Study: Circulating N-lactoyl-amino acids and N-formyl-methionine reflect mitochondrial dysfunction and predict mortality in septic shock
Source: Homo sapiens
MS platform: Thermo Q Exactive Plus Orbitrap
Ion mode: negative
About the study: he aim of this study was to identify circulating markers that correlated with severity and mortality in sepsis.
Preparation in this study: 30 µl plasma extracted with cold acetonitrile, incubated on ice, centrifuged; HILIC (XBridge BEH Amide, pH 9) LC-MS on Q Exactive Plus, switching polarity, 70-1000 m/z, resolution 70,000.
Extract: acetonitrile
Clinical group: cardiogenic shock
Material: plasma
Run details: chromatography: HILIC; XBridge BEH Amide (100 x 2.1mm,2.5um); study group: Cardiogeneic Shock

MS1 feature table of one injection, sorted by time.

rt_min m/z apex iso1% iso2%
5.62 393.883 1.0e5 - -
5.62 742.777 1.0e5 - -
5.62 385.135 8.1e4 - -
5.62 293.028 7.1e4 - -
5.62 156.042 7.0e4 - -
5.62 77.016 6.7e4 - -
5.62 132.038 5.7e4 - -
5.63 286.060 9.1e5 8 -
5.63 201.125 8.0e5 - -
5.63 238.093 4.6e5 - -
5.63 271.070 3.5e5 - -
5.63 384.037 3.2e5 - -
5.63 411.982 2.1e5 - -
5.63 292.081 2.1e5 - -
5.63 196.926 1.7e5 - -
5.63 316.146 1.7e5 - -
5.63 72.017 7.5e4 - -
5.63 142.051 6.7e4 - -
5.63 267.091 6.2e4 - -
5.65 271.114 1.1e6 - -
5.65 119.017 1.1e6 - -
5.65 287.076 6.2e5 - -
5.65 268.104 5.8e5 - -
5.65 179.038 5.6e5 - -
5.65 327.153 3.7e5 - -
5.65 394.955 2.6e5 - -
5.65 199.013 2.3e5 - -
5.65 416.073 2.1e5 - -
5.65 314.005 2.1e5 - -
5.65 296.978 2.0e5 - -
5.65 221.031 1.6e5 - -
5.65 118.008 1.4e5 - -
5.65 150.023 1.3e5 - -
5.65 274.124 1.3e5 - -
5.65 184.073 1.2e5 - -
5.65 120.038 1.1e5 - -
5.65 151.061 1.1e5 - -
5.65 166.018 9.3e4 - -
5.65 195.059 8.7e4 - -
5.65 546.824 6.7e4 - -
5.65 181.986 6.4e4 - -
5.65 90.010 5.9e4 - -
5.65 131.044 5.4e4 - -
5.67 318.096 8.6e5 - -
5.67 199.001 8.3e5 - -
5.67 203.104 6.3e5 - -
5.67 211.028 5.6e5 - -
5.67 252.893 3.9e5 - -
5.67 212.160 2.5e5 - -
5.67 300.130 2.3e5 - -
5.67 253.984 2.3e5 - -
5.67 350.870 2.1e5 - -
5.67 256.086 2.0e5 - -
5.67 91.030 1.8e5 - -
5.67 351.961 1.7e5 - -
5.67 244.059 1.2e5 - -
5.67 353.157 1.2e5 - -
5.67 155.012 1.2e5 - -
5.67 296.883 1.1e5 - -
5.67 254.891 9.8e4 - -
5.67 337.095 7.9e4 - -
5.67 145.062 7.2e4 - -
5.67 97.965 7.2e4 - -
5.67 148.041 5.4e4 - -
5.69 85.005 6.8e5 - -
5.69 156.007 5.7e5 - -
5.69 218.007 4.7e5 - -
5.69 221.067 4.7e5 - -
5.69 182.970 4.3e5 - -
5.69 116.960 3.3e5 - -
5.69 159.066 2.1e5 - -
5.69 303.131 1.9e5 - -
5.69 95.986 1.8e5 - -
5.69 394.859 1.0e5 - -
5.69 312.823 8.7e4 - -
5.69 219.003 8.5e4 - -
5.69 222.098 8.2e4 - -
5.69 106.059 6.8e4 - -
5.69 72.970 6.1e4 - -
5.69 136.040 5.1e4 - -
5.71 225.029 7.1e5 - -
5.71 129.019 5.5e5 - -
5.71 117.019 5.3e5 - -
5.71 367.105 4.8e5 - -
5.71 105.019 4.2e5 - -
5.71 145.051 3.2e5 - -
5.71 103.004 2.9e5 - -
5.71 133.014 6.9e4 - -
5.71 227.104 5.4e4 - -
5.73 143.035 1.0e6 - -
5.73 196.983 8.0e5 - -
5.73 336.971 7.3e5 - -
5.73 259.091 5.5e5 - -
5.73 132.067 4.7e5 - -
5.73 294.961 3.4e5 - -
5.73 183.027 2.6e5 - -
5.73 430.156 1.5e5 - -
5.73 290.088 1.3e5 - -
5.75 360.990 1.0e6 - -
5.75 173.053 9.1e5 - -
5.75 278.986 8.8e5 - -
5.75 282.057 8.7e5 - -
5.75 442.993 7.5e5 - -
5.75 171.028 6.5e5 - -
5.75 212.065 4.3e5 - -
5.75 196.020 3.0e5 - -
5.75 418.012 2.5e5 - -
5.75 373.061 2.4e5 - -
5.75 157.050 2.3e5 - -
5.75 113.036 1.3e5 - -
5.77 170.043 1.0e6 - -
5.77 484.040 9.7e5 - -
5.77 568.050 9.6e5 - -
5.77 731.013 9.5e5 22 -
5.77 566.043 8.0e5 - -
5.77 590.968 5.8e5 - -
5.77 672.971 5.7e5 - -
5.77 364.060 4.9e5 - -
5.77 524.996 4.2e5 - -
5.77 813.016 4.0e5 - -
5.77 508.964 3.5e5 - -
5.77 582.980 3.2e5 - -
5.77 212.075 2.7e5 - -
5.77 252.047 1.5e5 - -
5.79 116.972 7.5e5 - -
5.79 140.998 7.1e5 - -
5.79 650.053 6.6e5 - -
5.79 222.909 4.1e5 - -
5.79 305.000 4.1e5 - -
5.79 648.046 3.9e5 - -
5.79 754.973 3.7e5 - -
5.79 836.976 2.3e5 - -
5.79 918.979 1.4e5 - -
5.81 209.004 9.6e5 - -
5.81 809.022 3.6e5 - -
5.81 387.284 2.8e5 - -
5.81 280.979 2.4e5 - -
5.81 141.964 2.3e5 - -
5.81 362.982 2.2e5 - -
5.81 308.099 2.0e5 - -
5.81 183.014 1.4e5 - -
5.81 125.993 1.3e5 - -
5.81 419.063 1.3e5 - -
5.83 985.009 8.5e5 24 -
5.83 452.014 7.5e5 - -
5.83 791.982 7.1e5 - -
5.83 635.040 6.5e5 - -
5.83 822.006 5.7e5 - -
5.83 727.020 4.1e5 - -
5.83 891.024 3.5e5 - -
5.83 79.451 3.3e5 - -
5.83 758.968 2.3e5 - -
5.83 96.759 2.3e5 - -
5.83 73.002 2.1e5 - -
5.83 82.114 1.5e5 - -
5.83 117.259 1.5e5 - -
5.83 124.998 1.5e5 - -
5.85 455.014 1.0e6 - -
5.85 961.047 6.3e5 32 -
5.85 70.340 6.3e5 - -
5.85 537.017 5.3e5 - -
5.85 121.044 4.9e5 - -
5.85 534.017 4.5e5 - -
5.85 698.500 4.2e5 - -
5.85 832.983 4.0e5 - -
5.85 76.257 3.5e5 - -
5.85 768.021 3.4e5 50 -
5.85 850.023 3.0e5 71 -
5.85 920.046 2.9e5 - -
5.85 914.985 2.6e5 - -
5.85 673.028 2.3e5 - -
5.85 575.496 1.9e5 - -
5.85 226.027 1.8e5 - -
5.85 265.017 1.7e5 - -
5.85 809.524 1.6e5 - -
5.85 88.563 1.1e5 - -
5.85 84.991 1.0e5 - -
5.87 82.003 9.4e5 - -
5.87 125.005 8.8e5 - -
5.87 780.000 8.0e5 - -
5.87 401.130 7.1e5 - -
5.87 117.019 4.8e5 - -
5.87 483.133 4.2e5 - -
5.87 862.002 3.5e5 - -
5.87 387.276 3.4e5 - -
5.87 155.033 3.2e5 - -
5.87 616.020 2.8e5 - -
5.87 118.970 2.7e5 - -
5.87 174.037 2.2e5 - -
5.89 140.999 1.0e6 - -
5.89 686.018 2.4e5 - -
5.89 99.009 2.0e5 - -
5.90 313.113 8.8e5 - -
5.90 495.056 8.1e5 - -
5.90 141.041 6.9e5 - -
5.90 577.059 6.9e5 - -
5.90 801.087 6.7e5 - -
5.90 210.050 5.9e5 - -
5.90 743.044 5.3e5 - -
5.90 140.992 5.0e5 - -
